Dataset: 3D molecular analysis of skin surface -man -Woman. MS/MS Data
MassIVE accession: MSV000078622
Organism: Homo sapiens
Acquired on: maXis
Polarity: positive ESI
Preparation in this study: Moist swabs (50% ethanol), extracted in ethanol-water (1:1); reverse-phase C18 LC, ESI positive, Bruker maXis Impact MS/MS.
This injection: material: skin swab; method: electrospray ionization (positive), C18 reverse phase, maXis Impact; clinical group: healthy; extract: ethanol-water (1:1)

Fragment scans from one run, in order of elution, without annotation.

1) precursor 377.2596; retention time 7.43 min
110.868	541
133.087	1000
177.115	600
189.112	259
195.121	282
196.123	670
229.074	412
237.847	459
255.137	459
261.242	423
264.806	494
269.075	494
277.154	412
287.824	423
311.191	459
311.254	647
311.282	200
343.191	282
355.230	482
359.274	329
371.823	259
373.876	435
373.918	153
375.262	529

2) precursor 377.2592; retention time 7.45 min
132.994	585
133.086	1000
133.941	231
134.936	215
135.051	554
146.811	739
151.096	677
172.037	616
174.995	631
181.084	492
195.122	477
238.898	677
243.935	801
263.231	677
268.230	523
280.777	723
311.247	492
325.192	816
356.912	816
359.330	539
360.149	339
362.218	585
368.962	693
371.954	292
374.911	185
374.989	169

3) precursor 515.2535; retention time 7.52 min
141.928	333
142.939	828
144.072	364
145.020	545
147.117	414
160.954	586
161.033	465
177.041	374
233.104	455
237.117	475
252.230	354
257.709	323
261.091	424
266.713	455
273.145	384
295.160	333
300.195	333
355.263	374
378.279	404
385.940	343
390.249	384
411.314	1000
412.307	475
433.395	364
448.065	354
449.115	475
460.311	525
482.269	404
482.305	525
482.813	768
485.257	394
493.747	394
512.316	465
512.808	394
513.299	364
513.363	637

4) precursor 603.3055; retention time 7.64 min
117.011	508
126.945	406
127.039	406
133.090	297
139.151	344
151.030	313
182.084	406
195.063	445
239.079	305
257.074	313
263.118	360
277.140	344
286.283	406
322.206	320
329.307	336
337.199	438
345.240	352
347.246	281
347.273	344
365.141	352
366.134	438
398.215	320
430.372	399
455.343	508
482.036	406
483.370	672
500.364	281
523.417	1000
524.088	414
524.339	305
549.364	336
567.414	438
577.347	375
600.354	336
601.353	383
601.419	789

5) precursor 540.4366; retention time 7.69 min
99.981	56
113.132	60
133.084	201
134.088	60
151.860	51
161.116	60
171.917	53
177.114	170
193.121	59
221.137	147
243.050	54
283.180	51
285.280	190
300.225	50
309.175	53
327.198	219
329.301	113
379.829	48
385.166	55
391.349	51
393.341	48
394.854	65
420.090	65
444.848	67
456.322	50
479.397	49
480.388	53
496.342	55
509.824	55
523.117	51
523.420	1000
524.423	352
525.414	86
526.432	57
538.339	49

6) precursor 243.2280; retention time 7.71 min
91.021	251
103.073	209
104.080	205
117.090	209
123.115	223
131.103	233
135.121	200
145.122	223
146.970	186
150.148	437
153.101	223
159.151	186
173.080	167
177.221	158
178.171	163
215.184	219
223.205	177
225.219	153
227.158	219
228.917	144
241.102	112
243.230	1000

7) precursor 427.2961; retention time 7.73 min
110.102	286
116.027	179
141.823	155
177.163	357
188.153	185
193.115	226
200.230	208
211.133	232
223.993	131
226.951	238
300.188	173
303.154	208
311.289	250
316.232	185
326.971	161
327.818	196
356.728	191
368.778	208
391.193	232
395.749	173
403.787	250
404.023	185
410.349	167
410.381	226
413.314	161
416.058	244
424.762	274
425.283	1000
425.374	202

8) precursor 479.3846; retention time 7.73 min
123.091	231
125.130	181
131.086	204
133.084	1000
134.093	190
147.117	176
157.808	181
177.113	398
177.163	213
197.229	208
199.147	185
219.022	190
221.142	176
223.133	181
239.150	171
241.251	333
249.145	204
283.171	532
284.165	222
285.272	255
294.241	181
327.148	176
329.302	148
341.305	162
347.332	227
350.381	157
413.336	176
419.332	153
435.374	444
438.282	167
440.309	190
445.738	250
462.260	167
477.245	185
477.328	324
479.392	819

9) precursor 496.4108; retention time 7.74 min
129.947	119
133.081	119
134.089	213
174.035	126
177.114	174
178.107	154
187.149	146
189.164	178
194.079	134
216.948	123
221.134	186
226.949	372
228.914	178
241.251	213
247.182	134
248.172	154
251.144	142
265.165	142
283.176	929
284.169	158
285.276	265
329.311	134
351.010	170
379.255	134
391.319	126
417.366	162
435.378	237
453.241	138
474.900	130
479.239	170
479.397	1000
480.398	423
481.367	217
481.399	146
494.307	123
494.371	202

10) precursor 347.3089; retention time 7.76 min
97.104	206
114.033	196
122.116	314
133.085	217
141.165	201
149.067	165
151.095	1000
152.103	242
233.186	211
238.821	165
254.260	196
254.949	98
289.240	150
302.253	180
327.291	134
328.189	155
328.701	103
345.237	155

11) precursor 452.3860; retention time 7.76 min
107.086	95
125.062	129
133.088	116
169.123	153
177.115	139
209.131	146
221.136	54
233.149	133
239.141	85
240.149	119
285.290	150
291.258	112
330.211	105
372.160	177
380.788	116
380.939	85
381.250	65
391.338	65
394.696	65
410.296	170
414.371	112
431.152	82
433.349	116
433.697	58
434.357	99
435.367	1000
436.196	88
436.259	48
436.372	197
436.504	37
436.853	48
437.365	122
438.173	75
439.682	85
449.380	51
450.347	180

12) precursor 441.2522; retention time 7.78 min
121.102	153
147.100	135
150.057	146
207.175	90
207.203	128
217.194	160
225.111	115
254.053	101
282.185	135
322.216	118
335.130	153
355.045	111
372.229	212
394.743	153
398.720	104
403.687	149
413.046	108
429.232	139
438.331	76
439.332	111
439.369	132
441.258	1000

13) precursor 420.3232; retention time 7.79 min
107.088	43
171.075	97
171.138	1000
172.143	266
215.178	74
237.883	54
285.293	76
314.168	74
325.271	43
338.120	82
339.287	330
340.303	89
341.190	95
351.226	65
359.311	71
403.306	61
404.227	32
404.311	56
405.340	71

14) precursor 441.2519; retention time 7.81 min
95.099	1000
121.096	857
165.168	939
204.983	673
221.160	613
222.230	613
224.085	531
239.147	572
309.150	857
311.289	469
321.316	551
325.195	715
372.210	775
381.335	817
400.323	837
407.350	837
423.338	735
424.302	653
425.338	735
438.381	490
439.311	592
439.353	857

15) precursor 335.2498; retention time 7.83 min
94.074	48
157.938	51
166.162	97
181.006	139
202.076	130
202.917	136
232.090	45
280.733	106
292.234	106
315.263	148
319.205	39
325.192	76
333.169	85
333.249	106
335.254	1000

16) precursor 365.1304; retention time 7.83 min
127.100	304
140.042	928
143.004	750
144.972	946
158.963	1000
160.992	821
166.817	839
205.118	910
226.952	553
235.046	893
235.127	714
237.294	661
271.296	750
291.187	625
303.098	393
304.236	643
304.934	500
309.196	536
317.979	625
321.160	643
323.160	607
325.214	571
333.834	696
338.190	357
343.161	589
343.186	803
343.216	821
349.372	607
351.148	571
363.230	786

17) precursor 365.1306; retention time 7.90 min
83.008	712
145.838	616
147.052	712
164.002	789
183.220	1000
199.023	635
212.980	924
226.967	712
229.264	770
242.167	635
243.100	481
247.915	558
250.089	904
257.920	692
280.237	673
283.137	827
297.210	885
299.189	616
315.369	500
320.975	404
324.235	558
325.175	712
348.313	192
363.278	904

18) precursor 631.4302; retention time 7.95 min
126.999	50
177.104	74
181.102	47
184.882	58
201.158	50
301.206	64
302.226	51
311.155	51
311.254	47
333.772	51
353.236	70
361.162	44
362.925	65
366.123	56
369.176	50
406.227	54
409.321	60
441.333	51
456.794	54
489.379	65
498.913	50
513.191	46
521.312	53
561.451	51
567.150	64
585.404	70
590.447	51
595.342	65
599.979	95
608.693	86
622.942	50
628.408	1000
628.908	458
629.405	239
629.910	103
631.432	82

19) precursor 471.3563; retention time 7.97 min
129.059	329
168.978	518
189.095	388
215.122	565
227.744	541
229.172	494
243.727	612
244.177	411
291.271	376
328.246	329
333.314	470
360.318	329
367.876	341
383.277	411
388.987	247
391.102	353
399.228	153
401.131	106
402.336	141
411.329	647
422.087	423
426.334	506
451.403	482
451.454	153
456.891	600
468.299	400
469.333	1000
469.821	153

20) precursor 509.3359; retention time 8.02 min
74.890	174
149.132	124
159.106	112
161.204	130
217.118	109
222.093	158
223.136	121
238.227	143
239.240	146
249.173	130
251.200	158
257.249	261
269.212	149
283.179	137
284.178	165
326.266	115
353.240	121
368.151	146
377.207	118
394.328	130
411.462	112
421.160	146
426.305	130
427.276	115
427.336	966
428.341	829
455.316	230
464.401	115
467.327	134
483.413	118
493.409	199
495.353	118
506.353	112
507.274	124
507.333	270
509.341	1000

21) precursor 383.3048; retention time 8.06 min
173.093	662
206.788	569
206.877	631
225.126	431
225.174	508
231.172	246
253.204	723
267.898	846
282.283	523
309.290	477
315.262	262
315.361	123
343.057	477
351.936	508
362.048	369
380.306	215
381.291	1000

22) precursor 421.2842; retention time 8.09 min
193.802	607
208.236	518
210.815	232
311.292	553
313.903	232
321.217	482
322.824	196
323.314	410
325.206	589
329.380	768
345.165	482
351.230	607
351.275	607
361.249	410
373.313	339
379.662	732
384.916	821
400.817	464
403.315	536
405.353	1000
406.355	643
407.371	232
419.234	607
419.287	785

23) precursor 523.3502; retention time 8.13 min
208.165	71
273.860	64
283.230	58
283.271	65
308.137	78
311.764	55
314.267	78
350.236	72
353.039	55
357.356	83
366.996	87
368.068	60
373.007	69
381.259	80
403.344	58
416.050	97
443.485	80
464.368	48
465.398	64
471.961	64
475.826	65
478.007	51
479.366	46
517.972	51
520.359	71
521.172	60
521.347	1000
521.472	65

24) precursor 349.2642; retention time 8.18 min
151.098	755
176.909	679
183.201	736
185.148	604
236.853	868
237.172	755
267.914	661
269.111	189
274.081	679
284.236	566
305.251	528
306.284	698
340.155	170
342.034	528
346.287	283
347.154	679
347.250	811
347.274	1000
347.347	679

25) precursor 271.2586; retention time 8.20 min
91.055	760
102.059	640
117.093	1000
140.110	800
186.018	440
195.989	920

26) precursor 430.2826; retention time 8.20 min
131.086	34
168.159	47
202.175	35
226.958	38
246.144	43
248.247	50
249.163	33
293.859	32
294.972	42
307.686	38
308.675	44
309.290	32
311.300	31
312.304	36
315.181	30
315.220	42
317.234	32
360.920	32
361.272	46
362.927	53
365.148	33
379.755	38
402.010	38
413.140	32
413.848	33
415.712	34
419.308	41
427.214	37
427.325	35
428.373	47
430.287	1000

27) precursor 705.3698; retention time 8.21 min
82.997	352
148.050	324
177.157	476
193.046	343
226.952	400
236.973	400
265.094	419
274.265	352
283.113	362
335.141	333
344.833	324
357.295	352
421.303	390
425.341	371
431.913	409
432.231	419
437.190	400
471.363	429
487.179	333
505.353	343
507.378	343
549.373	333
585.438	1000
587.462	400
601.437	352
625.435	371
659.135	343
669.467	352
670.610	371
685.782	343
686.397	343
701.407	390
701.971	429
702.530	400
703.477	409
703.515	419

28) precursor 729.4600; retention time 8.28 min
128.948	64
160.142	74
217.103	74
231.132	66
292.193	85
299.881	76
365.137	60
366.149	81
376.284	70
385.314	60
399.249	70
436.188	70
443.338	81
444.172	66
498.362	60
499.562	62
529.816	79
545.293	89
558.394	66
583.388	62
647.471	68
648.479	79
654.198	58
661.482	1000
662.485	548
662.557	64
663.455	76
663.496	66
664.501	68
665.466	78
683.474	68
707.476	60
725.558	60
726.465	56
726.545	62
726.819	66

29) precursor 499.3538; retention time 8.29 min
148.092	460
148.980	310
184.877	632
201.104	483
226.951	621
232.949	310
235.914	356
292.275	299
320.871	506
325.314	448
362.928	1000
368.201	402
372.791	241
377.305	276
381.270	310
410.200	448
423.344	80
429.324	264
431.144	241
439.303	460
456.365	310
458.029	218
496.263	506
496.316	195
496.839	379
497.324	437
497.370	551
497.452	310

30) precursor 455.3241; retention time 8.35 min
126.920	306
159.151	83
216.927	248
233.824	248
236.727	255
239.150	268
265.171	229
269.183	229
275.928	102
285.953	89
316.231	204
319.311	268
320.858	350
385.271	248
386.225	102
413.273	191
415.976	293
425.316	255
430.062	217
452.305	210
453.228	280
453.328	1000
